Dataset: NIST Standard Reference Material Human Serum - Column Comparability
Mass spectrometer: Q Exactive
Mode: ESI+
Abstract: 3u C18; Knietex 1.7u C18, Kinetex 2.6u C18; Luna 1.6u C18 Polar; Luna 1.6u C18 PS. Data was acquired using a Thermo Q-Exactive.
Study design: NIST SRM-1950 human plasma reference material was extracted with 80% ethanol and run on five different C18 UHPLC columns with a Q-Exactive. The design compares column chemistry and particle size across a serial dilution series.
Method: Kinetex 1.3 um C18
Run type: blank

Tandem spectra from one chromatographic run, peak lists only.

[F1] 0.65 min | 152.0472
152.047 100
59.073 34
128.019 27
111.968 20
100.024 17
58.066 14
105.003 13
118.035 7
129.979 7
107.960 7
88.004 6
146.030 5
92.950 4
84.959 4
82.014 4
86.993 4
88.952 4
124.076 3

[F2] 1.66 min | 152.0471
152.047 100
59.073 31
128.019 30
100.024 18
58.066 17
107.960 13
105.003 11
84.960 10
70.942 9
111.968 6
129.979 6
146.030 6
118.034 5
129.020 5
130.016 4
120.959 3
96.124 3
97.009 3

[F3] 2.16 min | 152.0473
152.047 100
128.019 37
59.073 37
100.024 21
129.020 16
107.960 15
58.066 15
111.968 14
105.003 14
146.030 8
129.979 7
118.035 7
70.942 6
130.017 5
101.025 4
84.960 4
125.003 4
113.927 3

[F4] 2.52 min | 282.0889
206.039 100
124.087 68
158.007 57
108.044 37
282.089 20
205.046 17
92.049 17
125.090 16
207.042 6
213.113 6
68.050 5
109.048 5
204.045 4
93.053 3
156.011 3
110.060 3
145.122 3
157.016 2

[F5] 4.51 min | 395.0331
385.049 100
367.041 47
386.049 8
370.031 7
344.838 6
145.014 6
299.270 5

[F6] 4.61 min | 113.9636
71.029 100
80.035 31
72.937 30
96.081 15
90.948 15
91.001 10
99.006 8
90.001 7
108.958 6
55.935 5
113.964 5
100.006 4
100.024 3
90.020 3
69.045 3
79.054 3
91.058 3
72.081 3

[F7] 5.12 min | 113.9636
71.029 100
80.035 32
72.937 21
90.948 14
91.001 12
96.081 11
90.001 7
100.006 6
99.006 6
108.958 5
100.024 5
55.935 3
72.081 3
113.964 3
92.000 3
62.024 2
69.045 2
70.065 1

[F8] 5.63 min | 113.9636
71.029 100
72.937 35
80.035 33
90.948 19
91.001 16
99.006 9
90.001 8
108.958 6
96.081 6
100.006 5
100.024 5
113.963 4
55.935 3
69.045 3
62.024 2
81.015 2
72.081 2
59.061 1

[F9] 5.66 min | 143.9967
79.018 100
88.023 82
121.966 30
84.960 27
122.019 19
56.965 13
70.013 11
102.970 9
97.028 5
62.929 5
120.981 5
120.024 3
103.955 3
81.014 3
97.008 2
90.019 2
80.016 1
85.040 1

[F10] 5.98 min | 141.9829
79.018 100
88.023 85
70.013 11
56.965 10
113.964 9
97.028 5
118.967 5
72.937 4
131.974 4
90.948 3
120.024 2
60.958 1
56.943 1
85.018 1
116.972 1

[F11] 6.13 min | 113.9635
71.029 100
80.035 36
72.937 24
90.948 15
91.001 13
90.001 13
99.006 12
100.006 7
108.958 5
100.024 5
96.081 4
69.045 4
62.024 3
113.964 3
59.061 3
55.935 2
69.070 2
60.958 1

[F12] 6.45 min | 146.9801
123.964 100
124.015 25
64.928 19
105.954 10
146.980 6
84.960 5
142.025 4
122.019 3
121.966 3
88.952 3
97.008 3
122.970 2
83.013 2
92.018 1
82.938 1
118.967 1

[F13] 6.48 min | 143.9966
79.018 100
88.023 78
121.966 25
84.960 18
56.965 15
122.019 11
70.013 10
102.970 5
97.028 4
62.929 4
120.981 4
81.014 2
116.972 2
90.019 2
103.955 2
85.040 2
80.016 2
91.028 1

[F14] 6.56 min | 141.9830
79.018 100
88.023 77
56.965 10
70.013 10
97.028 5
118.967 4
113.963 3
131.974 2
72.937 2

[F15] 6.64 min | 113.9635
71.029 100
80.034 36
72.937 13
91.001 12
99.006 11
90.001 10
90.948 7
100.006 6
100.024 5
69.045 3
59.061 3
108.958 2
96.081 2
55.935 2
113.963 2
68.050 2
81.996 1
91.999 1

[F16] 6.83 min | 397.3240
379.314 100
397.324 19
380.316 16

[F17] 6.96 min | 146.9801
123.964 100
124.015 29
64.928 18
105.954 6
146.981 6
142.025 5
83.013 4
84.960 4
122.019 4
92.018 2
121.966 2
122.970 2
118.967 1
64.955 1

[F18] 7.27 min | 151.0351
88.004 100
97.010 89
128.019 27
87.004 24
111.020 23
115.964 20
133.975 19
100.024 13
138.980 10
105.003 9
110.071 9
109.076 7
118.035 7
67.935 6
134.071 6
106.015 5
78.999 5
113.964 5

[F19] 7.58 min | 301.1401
237.908 100
301.140 91
224.898 42
255.920 24
84.960 15
206.888 12
169.982 11
236.921 10
278.899 9
124.118 7
64.054 7

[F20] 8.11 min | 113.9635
71.029 100
80.034 30
99.006 17
90.001 14
91.001 13
100.006 10
100.024 5
69.045 5
72.937 5
59.061 4
90.947 3
62.024 2
96.081 2
94.045 2

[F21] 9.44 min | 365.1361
365.135 100
184.889 14
80.948 12
90.927 8
57.070 8
141.967 7
97.855 6
66.885 6
50.968 4

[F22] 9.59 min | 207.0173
115.964 100
165.114 58
133.975 44
148.087 19
84.960 16
124.087 15
166.097 14
184.002 12
83.060 9
190.097 8
165.991 6
143.997 4
156.991 4
116.972 4
149.060 3
91.927 3
102.970 3
165.077 3

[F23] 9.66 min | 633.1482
633.150 100
91.057 51
357.068 25
358.067 19
225.061 17
359.064 16
93.054 15
301.058 15
287.006 15
73.047 11
361.026 9
223.063 8
286.009 8
224.065 7
373.099 7
302.059 7
167.055 7
288.009 7

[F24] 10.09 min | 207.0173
115.964 100
165.113 53
133.975 43
148.087 18
124.087 18
166.097 16
184.002 12
83.060 11
156.991 8
190.098 7
165.991 6
125.071 5
147.092 3
116.972 2
164.119 2
149.071 2
91.927 2
84.044 2

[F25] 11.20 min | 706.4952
495.265 100
439.204 49
551.329 43
607.394 29
383.141 27
663.453 25
496.270 17
57.070 10
608.396 9
327.077 8
552.325 7
406.017 4
70.885 4

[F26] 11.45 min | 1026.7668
227.022 100
269.014 78
461.330 57
211.027 53
285.009 46
229.002 46
531.407 42
283.030 42
293.142 41
91.057 40
247.013 34
93.037 31
225.043 24
169.035 15
268.980 14
271.030 13
285.043 13
213.006 13

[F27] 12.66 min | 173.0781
173.079 100
100.112 2
113.071 2
59.061 2
80.048 2

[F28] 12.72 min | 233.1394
233.142 100
174.102 51
191.130 46
124.087 32
150.102 31
109.076 29
191.093 23
190.097 22
151.098 19
133.076 18
175.098 10
173.108 10
148.086 10
192.111 10
59.061 9
149.082 9
147.092 8
216.112 8

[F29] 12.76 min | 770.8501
226.951 100
158.964 52
90.977 45
362.926 18
430.913 7
294.938 4
184.073 2
227.955 2
363.928 1

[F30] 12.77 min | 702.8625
226.951 100
158.964 56
90.977 52
362.926 14
294.938 5
430.914 4
227.955 2

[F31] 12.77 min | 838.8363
226.951 100
158.964 50
90.977 42
362.926 21
184.073 19
430.913 15
294.938 5
86.096 3
227.954 2
498.899 2
146.981 1

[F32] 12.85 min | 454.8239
90.977 100
184.073 81
158.964 33
86.096 17
238.908 8
425.302 7
264.270 7
262.250 7
64.978 5
113.029 4
57.070 4

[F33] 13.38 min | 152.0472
152.047 100
111.968 65
129.979 44
88.004 40
97.009 35
59.073 35
128.019 35
70.942 32
84.960 25
58.066 21
100.024 21
88.952 19
113.964 18
98.007 17
129.020 14
115.964 13
105.003 7
148.977 7

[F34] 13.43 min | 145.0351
84.960 100
122.019 76
121.966 42
102.970 30
120.981 19
62.929 7
97.008 7
118.967 4
103.955 3
56.965 3
116.972 3
85.963 2
138.991 2
145.035 1
90.948 1
98.096 1
123.023 1
119.975 1

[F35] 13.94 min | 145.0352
84.960 100
122.019 88
102.970 29
121.966 19
120.981 19
97.008 8
56.965 5
62.929 4
85.963 3
138.992 2
118.967 2
103.955 2
104.008 2
123.023 2
125.986 1
145.035 1
116.972 1
86.956 1

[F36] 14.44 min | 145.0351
84.960 100
122.019 86
102.970 28
120.981 18
121.966 14
97.008 8
56.965 3
85.963 3
62.929 3
138.992 2
145.035 2
104.009 2
118.967 2
116.972 1
135.008 1
123.023 1
103.955 1
78.997 1
